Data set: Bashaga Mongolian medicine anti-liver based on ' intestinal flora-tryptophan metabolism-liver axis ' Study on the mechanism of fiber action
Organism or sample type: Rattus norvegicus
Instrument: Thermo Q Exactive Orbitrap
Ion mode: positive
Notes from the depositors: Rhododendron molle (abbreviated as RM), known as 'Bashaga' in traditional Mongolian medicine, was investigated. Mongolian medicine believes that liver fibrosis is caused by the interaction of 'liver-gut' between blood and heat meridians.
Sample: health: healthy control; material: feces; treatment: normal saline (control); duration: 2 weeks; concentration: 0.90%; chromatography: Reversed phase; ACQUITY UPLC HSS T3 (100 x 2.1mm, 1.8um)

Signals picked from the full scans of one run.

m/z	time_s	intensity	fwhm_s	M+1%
447.273	258	1.9e5	15	-
107.050	258	1.8e5	15	-
375.216	258	1.8e5	20	-
471.311	260	1.6e6	18	31
383.327	260	1.4e6	11	-
437.302	260	1.3e6	9	27
365.317	260	1.3e6	9	23
429.119	260	8.0e5	11	-
415.321	260	7.7e5	22	28
277.144	260	7.0e5	11	-
395.241	260	5.4e5	18	-
453.300	260	4.9e5	24	41
133.065	260	4.3e5	13	-
491.337	260	3.4e5	15	-
307.191	260	3.1e5	26	-
407.295	260	2.3e5	31	-
486.329	260	2.2e5	20	-
315.232	260	2.1e5	18	-
439.285	260	1.9e5	29	-
329.211	260	1.4e5	15	-
136.076	260	1.4e5	59	-
343.263	260	1.3e5	22	-
443.316	262	2.0e6	11	28
489.321	262	1.6e6	13	33
425.305	262	1.1e6	13	28
395.291	262	1.0e6	13	21
260.259	262	4.3e5	9	-
503.337	262	3.6e5	15	-
485.326	262	2.6e5	20	-
549.341	262	1.7e5	22	-
441.262	262	1.4e5	15	-
230.248	264	1.5e6	9	-
209.081	264	9.4e5	9	-
411.326	264	7.7e5	11	27
455.278	264	4.8e5	35	-
427.268	264	4.6e5	11	-
505.316	264	4.0e5	13	-
442.281	264	3.7e5	22	-
441.301	264	3.6e5	26	-
423.363	264	2.6e5	18	-
